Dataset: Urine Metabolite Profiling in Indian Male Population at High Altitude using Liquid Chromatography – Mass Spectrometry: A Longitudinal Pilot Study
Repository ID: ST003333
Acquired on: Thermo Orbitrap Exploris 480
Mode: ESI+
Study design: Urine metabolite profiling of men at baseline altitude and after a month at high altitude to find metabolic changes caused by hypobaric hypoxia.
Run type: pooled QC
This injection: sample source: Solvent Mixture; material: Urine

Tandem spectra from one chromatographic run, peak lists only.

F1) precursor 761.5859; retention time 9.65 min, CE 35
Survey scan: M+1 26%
185.077[4.3], 184.073[100.0], 86.097[5.8]

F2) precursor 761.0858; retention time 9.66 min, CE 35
185.077[4.3], 184.073[100.0], 86.096[6.9]

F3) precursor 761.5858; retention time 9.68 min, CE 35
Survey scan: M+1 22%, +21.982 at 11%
184.073[100.0], 86.096[5.6]

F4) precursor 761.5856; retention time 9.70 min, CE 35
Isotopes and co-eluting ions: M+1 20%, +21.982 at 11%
185.077[4.7], 184.073[100.0], 86.097[6.9]

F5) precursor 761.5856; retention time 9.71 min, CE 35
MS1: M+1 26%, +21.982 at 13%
185.077[4.7], 184.073[100.0], 86.097[7.2]

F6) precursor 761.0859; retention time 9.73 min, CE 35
185.077[4.5], 184.073[100.0], 86.097[6.2]

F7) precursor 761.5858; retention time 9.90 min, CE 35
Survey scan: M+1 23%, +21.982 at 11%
185.077[4.9], 184.073[100.0], 86.096[6.6]

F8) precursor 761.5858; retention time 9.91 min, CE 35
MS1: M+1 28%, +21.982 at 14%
185.077[4.6], 184.073[100.0], 86.097[7.0]

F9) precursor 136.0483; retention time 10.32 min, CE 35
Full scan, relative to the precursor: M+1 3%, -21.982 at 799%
136.048[100.0], 75.979[1.2]

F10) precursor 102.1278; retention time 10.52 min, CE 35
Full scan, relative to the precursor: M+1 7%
102.128[100.0], 74.096[2.6]

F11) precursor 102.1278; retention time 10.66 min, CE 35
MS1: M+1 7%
102.128[100.0], 74.096[2.7]

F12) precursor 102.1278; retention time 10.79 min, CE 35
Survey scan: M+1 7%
102.128[100.0], 74.096[2.3]

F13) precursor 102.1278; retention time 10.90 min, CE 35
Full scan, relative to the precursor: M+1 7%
102.128[100.0], 74.097[2.6]

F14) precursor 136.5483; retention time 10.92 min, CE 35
91.054[100.0]

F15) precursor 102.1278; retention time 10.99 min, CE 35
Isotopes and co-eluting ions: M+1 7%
102.128[100.0], 74.096[2.6]

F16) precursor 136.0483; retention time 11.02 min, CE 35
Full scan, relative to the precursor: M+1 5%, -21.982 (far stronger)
136.048[100.0], 91.054[4.8]

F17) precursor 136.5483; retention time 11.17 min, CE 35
91.054[100.0]

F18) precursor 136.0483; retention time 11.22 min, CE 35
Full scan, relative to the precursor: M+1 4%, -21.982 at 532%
136.048[100.0], 59.995[1.4]

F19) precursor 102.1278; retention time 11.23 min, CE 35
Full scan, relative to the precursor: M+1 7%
102.128[100.0], 74.097[2.6]

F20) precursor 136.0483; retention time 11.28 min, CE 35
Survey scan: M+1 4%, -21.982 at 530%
136.048[100.0], 91.054[2.8]

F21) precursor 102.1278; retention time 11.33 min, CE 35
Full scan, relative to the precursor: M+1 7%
102.128[100.0], 74.096[2.4]

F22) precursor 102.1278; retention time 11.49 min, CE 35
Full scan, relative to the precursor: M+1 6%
102.128[100.0], 74.097[2.5]

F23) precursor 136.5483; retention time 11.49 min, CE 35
123.156[52.9], 91.054[100.0], 67.056[63.1], 53.962[57.5]

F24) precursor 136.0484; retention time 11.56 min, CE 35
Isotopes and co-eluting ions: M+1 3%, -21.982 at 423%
136.048[100.0], 91.054[2.9]

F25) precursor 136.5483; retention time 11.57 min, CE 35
118.019[57.4], 116.893[56.2], 91.054[100.0], 62.011[59.4]

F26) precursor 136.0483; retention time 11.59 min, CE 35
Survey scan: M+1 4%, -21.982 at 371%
136.048[100.0], 91.054[1.6]

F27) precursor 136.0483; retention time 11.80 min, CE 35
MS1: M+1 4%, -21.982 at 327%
136.048[100.0], 91.054[2.7]

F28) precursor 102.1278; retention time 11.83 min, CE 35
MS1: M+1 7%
102.128[100.0], 74.096[2.5]

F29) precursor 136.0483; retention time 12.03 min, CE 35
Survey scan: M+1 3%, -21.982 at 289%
136.048[100.0], 91.054[1.7]

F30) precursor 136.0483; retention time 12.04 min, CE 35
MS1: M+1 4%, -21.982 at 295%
136.048[100.0], 91.054[2.8]

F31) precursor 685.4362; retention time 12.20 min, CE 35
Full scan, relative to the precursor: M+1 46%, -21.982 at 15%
685.436[100.0], 226.382[2.5], 226.364[3.9], 76.272[2.3], 76.160[4.8]

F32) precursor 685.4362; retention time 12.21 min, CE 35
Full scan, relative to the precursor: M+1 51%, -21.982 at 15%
685.436[100.0], 226.376[8.8], 226.360[1.9], 76.272[2.2], 76.160[5.0]

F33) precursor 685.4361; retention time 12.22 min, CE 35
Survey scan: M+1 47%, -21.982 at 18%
685.436[100.0], 226.377[7.4], 226.361[3.1], 91.918[0.5], 76.272[2.3], 76.160[5.0]

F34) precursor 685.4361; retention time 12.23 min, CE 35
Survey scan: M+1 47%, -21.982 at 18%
561.703[51.7], 356.349[48.6], 316.908[47.9], 177.144[48.1], 133.086[59.9], 89.060[95.6]
73.028[100.0]

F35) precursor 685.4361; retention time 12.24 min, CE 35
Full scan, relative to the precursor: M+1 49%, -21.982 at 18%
685.436[100.0], 359.832[0.6], 226.383[3.0], 226.366[8.0], 76.272[2.4], 76.160[4.9]

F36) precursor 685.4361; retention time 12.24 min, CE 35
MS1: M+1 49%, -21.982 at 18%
439.187[43.6], 264.023[52.6], 241.965[43.4], 149.825[43.7], 117.072[42.3], 89.060[100.0]
73.029[78.3]

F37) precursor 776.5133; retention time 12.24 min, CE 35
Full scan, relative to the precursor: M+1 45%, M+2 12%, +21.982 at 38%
114.066[100.0]

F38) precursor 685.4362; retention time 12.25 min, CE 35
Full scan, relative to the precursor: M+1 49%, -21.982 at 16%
685.436[100.0], 539.448[0.6], 227.894[0.6], 217.274[0.6]

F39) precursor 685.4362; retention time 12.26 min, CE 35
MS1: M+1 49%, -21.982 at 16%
581.593[37.5], 396.123[42.9], 342.686[40.7], 311.863[37.1], 280.259[35.6], 256.208[41.5]
253.123[44.9], 238.789[37.7], 234.085[39.6], 89.060[98.7], 87.044[49.4], 73.028[100.0]

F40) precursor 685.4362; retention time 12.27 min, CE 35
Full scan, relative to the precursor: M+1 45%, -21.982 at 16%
545.555[29.4], 469.494[28.0], 336.119[26.4], 333.285[30.2], 274.696[27.6], 181.013[26.4]
157.177[29.1], 152.060[27.3], 133.086[52.2], 126.934[27.3], 100.985[28.7], 89.060[95.1]
73.028[100.0]

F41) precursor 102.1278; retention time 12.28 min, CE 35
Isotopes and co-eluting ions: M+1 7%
102.128[100.0], 74.096[2.3]

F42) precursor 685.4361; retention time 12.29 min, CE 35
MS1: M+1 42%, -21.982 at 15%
685.436[100.0], 574.458[0.6], 554.179[0.6], 518.625[0.6], 422.072[0.6], 412.030[0.6]
411.356[0.8], 376.992[0.6], 161.810[0.6], 159.178[0.7], 133.086[0.5], 108.945[0.6]
89.059[0.7], 73.028[1.4]

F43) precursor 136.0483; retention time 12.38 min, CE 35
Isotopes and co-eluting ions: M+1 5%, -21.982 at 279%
136.048[100.0], 91.054[2.3]

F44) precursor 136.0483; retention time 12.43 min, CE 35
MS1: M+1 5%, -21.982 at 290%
136.048[100.0], 91.055[1.6]

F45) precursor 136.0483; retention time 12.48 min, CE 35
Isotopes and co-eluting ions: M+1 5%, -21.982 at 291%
136.048[100.0], 45.055[1.3]

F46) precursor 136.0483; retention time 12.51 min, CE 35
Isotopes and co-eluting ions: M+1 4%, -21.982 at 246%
136.048[100.0], 90.010[1.6]

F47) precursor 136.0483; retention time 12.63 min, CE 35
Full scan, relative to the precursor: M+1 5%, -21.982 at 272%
136.048[100.0], 91.054[2.7]

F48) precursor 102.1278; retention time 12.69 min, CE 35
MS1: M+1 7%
102.128[100.0], 74.096[2.5]

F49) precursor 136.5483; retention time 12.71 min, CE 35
122.005[100.0], 117.144[85.7], 79.990[83.1]

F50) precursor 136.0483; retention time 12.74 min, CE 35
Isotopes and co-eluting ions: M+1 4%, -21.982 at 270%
136.048[100.0], 74.033[1.2]

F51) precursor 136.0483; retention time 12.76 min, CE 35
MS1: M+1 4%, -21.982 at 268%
136.048[100.0], 91.054[2.2]
